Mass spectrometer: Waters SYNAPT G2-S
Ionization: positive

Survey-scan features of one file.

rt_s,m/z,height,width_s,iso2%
91,77.005,3.9e2,7,-
91,761.174,7.7e2,2,-
91,762.182,6.7e2,4,-
91,262.055,5.2e2,4,-
91,281.041,4.6e2,9,-
91,1022.242,4.6e2,2,-
92,1024.253,6.5e2,24,-
92,688.170,5.9e2,1,-
92,710.171,4.6e2,11,-
92,1171.289,6.6e2,2,-
92,1057.233,6.0e2,3,-
92,875.232,7.7e2,3,-
92,230.239,4.2e2,2,-
92,173.058,3.8e2,7,-
93,1128.244,6.1e2,2,-
93,337.084,6.7e2,4,-
93,799.210,6.2e2,2,-
93,1171.284,5.6e2,10,-
93,455.098,4.4e2,6,-
93,445.071,4.0e2,3,-
94,361.083,6.9e2,3,-
94,487.486,3.9e2,7,-
94,427.063,5.9e2,6,-
94,688.162,5.5e2,10,-
94,297.137,4.3e2,5,-
94,252.027,6.8e2,14,-
94,1098.273,5.2e2,6,-
97,1058.247,4.2e2,7,-
97,1095.272,8.2e2,4,-
97,1128.267,6.2e2,4,-
97,613.151,5.1e2,5,-
97,1021.265,4.7e2,5,-
97,1056.227,4.2e2,3,-
97,947.249,8.5e2,3,-
98,237.058,4.4e2,26,-
98,614.152,3.9e2,4,-
98,347.169,4.1e2,2,-
100,237.049,7.5e2,3,-
100,876.222,5.3e2,26,-
100,800.219,4.3e2,4,-
102,950.238,6.0e2,13,-
102,984.235,5.3e2,10,-
102,1170.272,4.2e2,18,-
102,427.057,4.7e2,8,-
103,1131.263,7.5e2,4,-
104,1129.275,4.9e2,2,-
104,1172.292,3.9e2,6,-
104,909.201,5.8e2,2,-
104,427.061,7.5e2,8,-
104,252.026,6.8e2,2,-
104,81.069,5.8e2,5,-
104,355.058,5.1e2,3,-
104,329.001,4.4e2,2,-
104,1097.268,7.0e2,18,-
104,984.228,5.4e2,4,-
104,1021.254,8.7e2,25,-
105,237.018,6.8e2,7,-
105,1096.269,8.3e2,21,-
106,308.981,4.3e2,9,-
108,538.140,6.8e2,17,-
108,77.005,3.8e2,2,-
108,762.184,5.8e2,9,-
108,801.209,4.9e2,7,-
108,800.219,4.8e2,4,-
108,515.511,4.0e2,5,-
108,1024.265,4.0e2,7,-
109,262.054,4.9e2,14,-
111,252.026,5.7e2,4,-
111,836.206,4.8e2,4,-
111,237.055,7.1e2,5,-
111,1170.287,5.1e2,20,-
111,1132.263,4.4e2,4,-
111,445.071,4.0e2,6,-
111,212.089,4.9e2,1,-
111,169.140,4.1e2,22,-
112,1130.265,6.8e2,12,-
112,1169.283,5.0e2,21,-
112,1132.252,4.1e2,2,-
112,1128.260,8.6e2,24,-
112,1023.255,8.4e2,10,-
112,909.218,8.0e2,5,-
112,537.144,7.9e2,10,-
112,799.215,6.1e2,2,-
112,445.076,4.4e2,10,-
112,279.128,4.0e2,19,-
113,1057.251,7.3e2,2,-
113,910.207,4.4e2,11,-
113,355.056,4.1e2,3,-
113,984.237,4.0e2,8,-
113,722.484,4.5e2,8,-
113,560.445,4.4e2,6,-
114,616.465,5.7e2,7,-
114,102.090,5.3e2,8,-
114,376.285,4.8e2,4,-
117,589.431,8.6e2,7,-
117,252.028,7.8e2,13,-
117,546.430,7.6e2,6,-
117,517.379,7.0e2,7,-
117,434.287,6.4e2,6,-
117,347.213,5.0e2,6,-
117,607.364,4.4e2,6,-
121,337.084,3.7e2,8,-
121,1055.230,6.4e2,9,-
121,515.515,5.6e2,12,-
122,1097.258,3.7e2,9,-
122,612.162,7.6e2,11,-
122,376.243,4.5e2,1,-
122,613.155,7.5e2,10,-
122,981.218,6.6e2,2,-
122,907.224,7.6e2,9,-
122,799.209,7.2e2,11,-
122,1095.263,5.9e2,5,-
122,1098.261,3.9e2,12,-
123,253.026,4.4e2,2,-
123,948.227,4.4e2,4,-
123,1057.245,5.5e2,11,-
123,1170.290,5.2e2,9,-
123,152.115,8.3e2,12,-
123,113.003,6.1e2,13,-
123,762.186,5.6e2,2,-
124,463.086,8.3e2,2,-
124,447.114,7.9e2,10,-
124,252.029,5.9e2,13,-
124,250.071,5.5e2,3,-
124,1131.273,5.3e2,1,-
124,217.044,4.9e2,5,-
124,1056.256,5.2e2,8,-
124,835.187,4.5e2,2,-
124,1169.285,4.7e2,20,-
124,949.225,3.8e2,3,-
125,688.159,4.6e2,5,-
125,1023.242,3.9e2,4,-
125,132.014,5.3e2,7,-
125,219.080,4.1e2,9,-
126,453.149,5.3e2,2,-
126,101.004,4.2e2,8,-
126,362.356,3.8e2,16,-
127,948.240,8.1e2,12,-
127,488.279,7.5e2,2,-
127,237.057,4.5e2,7,-
127,288.279,4.2e2,7,-
127,874.239,6.0e2,7,-
127,836.204,4.9e2,10,-
127,1172.279,3.9e2,14,-
133,337.083,5.0e2,2,-
133,455.103,4.0e2,5,-
133,1131.251,6.1e2,1,-
133,362.357,4.5e2,3,-
133,1024.258,4.4e2,7,-
133,81.070,4.1e2,7,-
134,279.129,4.1e2,8,-
134,984.224,3.9e2,5,-
134,983.234,7.6e2,2,-
134,297.137,4.4e2,3,-
134,308.983,4.2e2,3,-
134,1021.266,5.2e2,1,-
134,313.027,5.1e2,2,-
134,1023.267,4.2e2,2,-
134,515.517,7.3e2,5,-
134,214.247,7.0e2,28,-
134,427.064,6.8e2,3,-
134,262.054,6.2e2,5,-
134,1128.262,6.0e2,7,-
134,411.093,3.9e2,12,-
134,212.089,5.8e2,2,-
134,337.088,5.1e2,11,-
134,951.236,5.1e2,1,-
134,550.603,4.4e2,5,-
134,1097.275,4.1e2,2,-
135,688.176,4.4e2,1,-
135,445.078,4.2e2,22,-
135,281.042,4.0e2,10,-
135,284.322,8.7e2,36,-
135,252.029,6.6e2,12,-
135,195.155,5.5e2,17,-
135,835.205,8.0e2,2,-
135,874.240,4.1e2,3,-
136,1130.260,6.5e2,3,-
136,442.160,5.6e2,6,-
137,984.231,4.7e2,22,-
137,1171.291,3.9e2,5,-
137,230.101,4.7e2,3,-
137,910.226,4.0e2,4,-
139,613.149,4.7e2,5,-
139,763.184,3.7e2,9,-
139,1056.241,8.1e2,6,-
139,1058.245,5.1e2,15,-
140,212.089,4.1e2,7,-
140,688.168,6.1e2,9,-
140,538.142,6.0e2,20,-
140,237.059,4.5e2,6,-
143,710.175,3.8e2,8,-
144,104.999,6.3e2,3,-
144,253.025,5.8e2,6,-
144,313.028,3.7e2,5,-
144,297.137,7.0e2,10,-
144,1057.234,5.3e2,6,-
145,334.326,8.1e2,17,-
145,981.221,6.0e2,3,-
145,237.051,7.0e2,8,-
145,550.604,5.3e2,4,-
145,136.009,4.0e2,5,-
145,263.098,7.5e2,19,-
145,876.226,5.5e2,11,-
145,1095.267,4.8e2,3,-
145,538.135,3.8e2,2,-
146,107.015,5.9e2,10,-
146,801.211,5.7e2,24,-
146,1097.271,6.6e2,4,-
146,337.083,5.1e2,12,-
147,304.271,4.5e2,4,-
147,950.239,7.7e2,5,-
147,1024.261,4.7e2,7,-
147,875.225,8.5e2,18,-
147,613.157,4.9e2,8,-
149,463.088,4.8e2,6,-
149,762.183,7.0e2,8,-
149,1054.256,8.4e2,4,-
149,240.261,7.3e2,5,-
149,1025.256,3.7e2,10,-
150,1057.247,8.0e2,4,-
150,1095.265,6.3e2,7,-
150,442.160,4.0e2,4,-
150,1128.257,5.4e2,4,-
150,253.024,4.8e2,5,-
150,984.231,4.6e2,8,-
151,799.212,6.1e2,7,-
151,1171.287,4.2e2,3,-
151,487.486,4.1e2,8,-
153,240.263,4.1e2,2,-
153,343.285,4.0e2,3,-
154,152.115,8.5e2,9,-
154,301.276,7.6e2,2,-
154,163.038,6.1e2,5,-
154,693.579,5.1e2,2,-
154,268.255,4.5e2,4,-
154,161.022,4.6e2,4,-
154,874.234,4.4e2,3,-
154,343.281,5.5e2,2,-
154,707.596,5.1e2,2,-
154,1022.245,4.7e2,1,-
154,909.204,3.8e2,5,-
154,237.054,5.2e2,4,-
155,322.169,3.9e2,1,-
155,250.069,6.8e2,3,-
155,1056.253,6.1e2,3,-
155,612.161,4.0e2,1,-
155,343.270,5.0e2,6,-
155,216.211,3.8e2,3,-
155,981.218,5.1e2,3,-
155,875.234,4.5e2,4,-
157,310.805,4.2e2,4,-
157,224.725,4.0e2,6,-
157,267.764,5.5e2,3,-
157,289.284,4.9e2,3,-
157,455.099,3.8e2,6,-
157,427.068,3.7e2,6,-
157,1056.240,8.0e2,2,-
157,246.245,6.6e2,5,-
157,762.187,4.1e2,5,-
157,354.156,4.0e2,9,-
157,262.053,5.7e2,8,-
157,173.172,4.0e2,6,-
157,130.132,3.8e2,4,-
159,1129.266,7.0e2,3,-
159,950.241,4.4e2,7,-
159,1128.251,4.0e2,3,-
159,759.173,3.9e2,4,-
160,145.029,3.9e2,1,-
160,71.049,7.0e2,15,-
160,133.029,7.0e2,6,-
160,113.004,6.6e2,4,-
160,949.250,5.4e2,2,-
160,267.767,4.7e2,6,-
160,459.458,4.4e2,5,-
160,161.048,4.5e2,5,-
160,233.238,4.0e2,2,-
160,1024.262,4.5e2,2,-
161,536.147,4.5e2,4,-
161,1129.257,7.4e2,2,-
162,1097.269,7.9e2,7,-
162,1170.280,4.5e2,3,-
162,1057.258,5.2e2,2,-
162,836.191,3.8e2,2,-
164,1098.263,6.9e2,2,-
164,761.189,6.5e2,3,-
164,279.128,5.8e2,3,-
164,1169.291,5.6e2,10,-
164,835.206,4.6e2,2,-
164,982.242,8.7e2,2,-
165,1131.251,7.5e2,6,53
165,1021.259,8.7e2,3,-
165,1169.278,7.0e2,3,-
165,1099.265,4.0e2,8,-
165,949.241,6.0e2,3,-
166,1095.274,8.0e2,17,-
166,1098.275,6.3e2,4,-
166,1172.286,5.9e2,9,-
166,983.218,3.9e2,4,-
167,1058.244,5.9e2,4,-
167,1170.288,8.5e2,9,-
169,1023.250,6.3e2,5,-
171,835.197,8.3e2,7,-
172,1023.263,7.5e2,6,-
172,1169.279,5.6e2,4,-
172,1172.277,5.6e2,9,-
172,230.242,4.5e2,4,-
172,799.217,4.4e2,6,-
172,1128.246,6.0e2,6,-
173,1171.293,6.9e2,2,-
173,538.140,4.9e2,6,-
173,751.198,4.1e2,2,-
173,295.122,3.9e2,10,-
173,910.215,6.3e2,20,-
173,1058.247,6.2e2,5,-
173,1169.288,6.1e2,1,-
173,984.230,6.1e2,4,-
173,1132.261,5.6e2,9,-
173,252.025,4.1e2,2,-
173,1171.282,8.0e2,2,-
173,950.240,5.6e2,18,-
174,537.143,8.6e2,9,-
174,762.183,6.1e2,8,-
175,876.229,5.4e2,5,-
175,355.057,4.1e2,6,-
175,250.070,5.9e2,12,-
175,262.054,5.6e2,6,-
175,984.220,4.9e2,5,-
175,1132.254,4.8e2,3,-
176,1097.270,7.9e2,13,-
176,161.041,6.9e2,6,-
176,252.030,5.4e2,3,-
179,538.135,4.4e2,5,-
179,313.027,4.7e2,5,-
179,354.156,4.2e2,5,-
179,801.210,4.1e2,10,-
179,949.253,4.0e2,3,-
179,799.210,6.5e2,3,-
179,447.113,5.3e2,10,-
179,800.203,3.7e2,1,-
179,909.216,8.4e2,13,-
179,337.081,4.5e2,3,-
180,104.999,6.2e2,3,-
180,1058.249,5.9e2,2,-
180,762.185,5.3e2,5,-
180,101.004,4.4e2,4,-
180,221.077,3.8e2,8,-
180,1096.272,7.8e2,11,-
180,240.261,6.8e2,5,-
180,1098.275,5.7e2,10,-
180,279.129,5.6e2,4,-
180,1131.259,8.3e2,7,-
181,445.078,4.5e2,8,-
182,237.054,7.5e2,6,-
182,538.140,7.1e2,8,-
182,253.024,7.9e2,3,-
182,459.456,6.1e2,3,-
182,173.059,4.2e2,10,-
182,1098.259,4.0e2,12,-
184,836.199,5.8e2,10,-
184,313.024,3.8e2,3,-
185,688.168,5.4e2,10,-
185,1057.245,8.1e2,7,-
185,237.050,6.9e2,1,-
185,427.061,6.4e2,3,-
185,799.216,5.4e2,8,-
186,981.243,5.6e2,2,-
186,1054.234,6.0e2,4,-
186,1128.248,4.8e2,4,-
186,983.241,4.7e2,2,-
186,763.182,4.0e2,2,-
190,799.208,5.8e2,4,-
190,337.085,5.3e2,8,-
190,613.150,4.8e2,4,-
190,1169.282,4.5e2,4,-
190,337.091,5.4e2,1,-
190,459.453,5.3e2,2,-
190,1170.285,5.0e2,3,-
191,762.180,6.6e2,4,-
191,447.118,3.9e2,3,-
191,982.214,3.8e2,2,-
191,1023.264,6.6e2,4,-
191,176.070,4.0e2,3,-
193,983.226,8.1e2,3,-
194,169.141,4.8e2,2,-
195,1130.269,7.3e2,3,-
195,250.071,5.1e2,2,-
195,836.193,4.4e2,1,-
195,948.253,5.3e2,8,-
196,252.029,7.1e2,5,-
196,279.127,4.0e2,6,-
196,763.181,3.8e2,8,-
196,909.219,8.0e2,5,-
196,1131.268,5.3e2,4,-
200,951.237,3.9e2,6,-
201,614.154,4.4e2,3,-
201,983.222,7.7e2,5,-
201,835.210,6.8e2,8,-
203,874.237,6.3e2,6,-
203,250.073,5.4e2,8,-
